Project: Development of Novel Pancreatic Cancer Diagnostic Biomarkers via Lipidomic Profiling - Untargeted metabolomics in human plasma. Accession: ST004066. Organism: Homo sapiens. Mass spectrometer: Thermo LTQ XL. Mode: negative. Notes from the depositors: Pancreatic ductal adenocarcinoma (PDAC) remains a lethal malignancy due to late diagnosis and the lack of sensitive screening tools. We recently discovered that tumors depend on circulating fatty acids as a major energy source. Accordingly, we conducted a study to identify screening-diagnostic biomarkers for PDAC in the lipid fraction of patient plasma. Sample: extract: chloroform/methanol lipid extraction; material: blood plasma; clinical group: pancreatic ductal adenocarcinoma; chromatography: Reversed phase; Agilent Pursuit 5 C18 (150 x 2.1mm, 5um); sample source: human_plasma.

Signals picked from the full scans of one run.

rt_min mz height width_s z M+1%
7.22 115.2 6.9e3 14 - -
7.25 746.5 1.0e4 6 - -
7.28 828.6 4.1e4 21 1 57
7.31 219.0 1.6e4 9 - -
7.33 344.0 7.4e3 6 - -
7.36 852.6 2.5e4 8 1 59
7.37 173.0 1.5e4 8 - -
7.42 469.3 7.7e4 6 1 33
7.42 772.5 2.5e4 3 - -
7.43 722.5 2.0e5 5 1 42
7.43 764.5 2.5e4 3 - -
7.53 113.0 3.3e6 7 1 2
7.53 748.5 2.7e5 6 1 46
7.53 141.0 2.1e5 4 - -
7.53 155.0 2.1e5 5 - -
7.53 181.0 1.1e5 6 - -
7.53 130.0 4.1e4 3 - -
7.53 139.0 4.1e4 5 - -
7.54 495.3 1.2e5 10 - -
7.54 581.5 9.0e4 4 - -
7.54 157.0 8.3e4 4 - -
7.54 111.0 6.1e4 9 - -
7.54 698.5 5.8e4 3 - -
7.54 129.0 5.4e4 6 - -
7.55 249.0 5.7e4 5 - -
7.57 193.0 1.6e4 3 - -
7.59 219.0 1.8e4 8 - -
7.59 173.0 1.8e4 7 - -
7.59 786.6 1.6e4 4 - -
7.61 812.6 2.4e4 6 1 55
7.63 816.6 1.1e4 4 - -
7.66 250.1 8.7e3 43 - -
7.67 775.6 6.4e4 7 1 47
7.67 838.6 1.2e4 6 - -
7.73 778.6 2.2e4 7 1 47
7.75 878.6 2.2e4 8 1 50
7.78 103.0 3.2e4 17 - -
7.85 804.6 1.0e5 13 1 47
7.99 854.6 5.2e4 9 1 50
8.02 115.2 6.6e3 28 - -
8.07 173.0 8.6e3 11 - -
8.15 233.0 3.5e3 4 - -
8.17 830.6 9.0e4 18 1 46
8.28 774.5 8.9e3 6 - -
8.28 898.6 6.8e3 6 - -
8.39 249.0 7.5e4 10 - -
8.39 316.9 2.8e4 8 - -
8.39 788.6 1.3e4 6 - -
8.39 103.0 1.2e4 4 - -
8.39 344.0 9.0e3 16 - -
8.42 114.0 9.2e3 5 - -
8.48 750.5 2.6e4 9 1 54
8.51 764.6 9.2e3 7 - -
8.55 856.6 4.5e4 13 1 61
8.57 250.1 9.3e3 12 - -
8.58 219.0 1.7e4 77 - -
8.63 790.6 1.6e4 14 - -
8.71 157.0 1.6e4 45 - -
8.71 609.6 1.1e4 5 - -
8.72 103.0 1.5e4 12 - -
8.72 726.5 1.1e4 6 - -
8.72 238.9 1.0e4 6 - -
8.72 114.0 9.9e3 15 - -
8.72 344.0 9.0e3 15 - -
8.75 249.0 1.4e5 14 - -
8.75 181.0 1.1e5 24 - -
8.75 316.9 5.8e4 13 - -
8.75 384.9 1.9e4 10 - -
8.77 175.0 1.2e4 14 - -
8.78 840.6 1.2e4 6 - -
8.89 803.6 5.3e4 11 1 45
8.92 829.6 3.8e4 13 1 47
9.02 173.0 1.4e4 68 - -
9.07 832.6 5.7e4 14 1 47
9.07 111.0 5.5e4 26 - -
9.19 250.1 1.1e4 22 - -
9.21 855.7 6.2e4 15 1 47
9.26 638.6 9.9e3 6 - -
9.51 250.0 9.6e3 13 - -
9.59 690.6 1.6e4 9 - -
9.60 139.0 9.2e3 6 - -
9.66 843.7 1.7e4 26 - -
9.68 817.6 1.1e4 8 - -
9.81 854.7 1.7e4 10 - -
10.13 181.0 1.9e5 61 - -
10.13 452.9 2.1e4 35 - -
10.13 306.9 2.0e4 48 - -
10.13 157.0 1.8e4 66 - -
10.14 113.0 6.8e5 63 1 2
10.14 249.0 2.7e5 58 1 5
10.14 384.9 5.7e4 53 - -
10.14 103.0 3.5e4 52 - -
10.14 238.9 3.0e4 37 - -
10.14 130.0 1.8e4 54 - -
10.16 175.0 2.1e4 58 - -
10.17 316.9 1.4e5 57 - -
10.19 170.9 1.2e4 28 - -
10.22 242.9 1.1e4 5 - -
10.41 831.7 3.0e4 19 1 49
10.44 857.7 8.4e4 22 1 51
10.45 233.0 9.1e3 9 - -
10.47 111.0 4.9e4 22 - -
10.54 859.7 1.4e4 16 - -
10.56 925.7 1.0e4 7 - -
10.72 157.0 2.5e4 315 - -
10.74 163.0 2.1e4 211 - -
10.74 219.0 2.0e4 62 - -
10.74 173.0 1.4e4 34 - -
10.90 666.6 2.5e4 13 - -
10.92 692.6 5.0e4 13 1 49
11.16 170.9 1.5e4 28 - -
11.31 859.7 1.2e4 6 - -
11.36 219.0 1.9e4 17 - -
11.36 163.0 1.5e4 26 - -
11.50 845.7 2.6e4 17 1 50
11.74 242.9 2.2e4 94 - -
11.74 105.0 1.5e4 6 - -
11.94 680.6 1.3e4 6 - -
11.99 111.0 1.4e4 15 - -
12.06 452.9 3.2e4 54 - -
12.17 238.9 3.7e4 59 - -
12.17 250.0 1.7e4 90 - -
12.20 306.9 2.9e4 56 - -
12.23 384.9 8.2e4 57 - -
12.25 170.9 1.6e4 52 - -
12.28 105.0 1.5e4 26 - -
12.55 111.0 2.3e4 37 - -
12.55 219.0 1.5e4 24 - -
12.57 859.7 4.8e4 18 1 54
12.58 173.0 1.2e4 10 - -
12.69 163.0 1.3e4 22 - -
13.11 694.6 5.9e4 16 1 47
14.07 111.0 1.2e4 7 - -
14.24 105.0 1.7e4 77 - -
14.92 105.0 1.9e4 24 - -
14.92 240.9 1.8e4 38 - -
15.06 105.0 1.8e4 15 - -
15.29 240.9 1.8e4 15 - -
15.65 114.0 2.2e4 234 - -
15.65 105.0 2.1e4 12 - -
15.84 105.0 2.0e4 6 - -
15.84 240.9 1.9e4 7 - -
16.07 250.0 1.9e4 250 - -
16.07 240.9 1.7e4 7 - -
16.24 157.0 1.7e4 9 - -
16.41 374.9 2.2e4 178 - -
16.41 157.0 1.8e4 19 - -
16.48 105.0 1.8e4 13 - -
16.60 310.9 1.5e4 4 - -
16.79 114.0 1.8e4 25 - -
16.89 240.9 1.9e4 17 - -
16.92 105.0 2.0e4 26 - -
17.08 170.9 2.5e4 271 - -
17.18 306.9 4.5e4 203 - -
17.18 139.0 2.4e4 24 - -
17.45 249.0 9.4e5 19 1 5
17.45 316.9 5.7e5 18 - -
17.45 384.9 2.6e5 22 - -
17.45 155.0 2.5e5 55 - -
17.45 452.9 1.2e5 14 - -
17.45 114.0 4.9e4 14 - -
17.49 129.0 8.2e4 39 - -
17.55 227.0 1.1e5 8 - -
17.55 295.0 5.5e4 8 - -
17.57 159.0 1.5e5 8 - -
17.57 304.9 4.5e4 3 - -
17.62 91.0 6.2e4 13 - -
17.62 219.0 4.3e4 24 - -
17.90 344.0 4.1e4 17 - -
18.25 163.0 5.1e4 22 - -
18.40 91.0 1.6e5 4 - -
18.40 163.0 5.1e4 10 - -
18.58 163.0 4.3e4 6 - -
18.75 163.0 4.2e4 10 - -
18.94 141.0 6.5e4 52 - -
19.10 97.0 4.8e4 7 - -
19.12 89.0 5.6e4 4 - -
19.22 170.9 5.9e4 116 - -
19.22 163.0 5.7e4 6 - -
19.51 91.0 2.7e5 4 - -
19.51 163.0 7.1e4 7 - -
19.51 306.9 7.0e4 113 - -
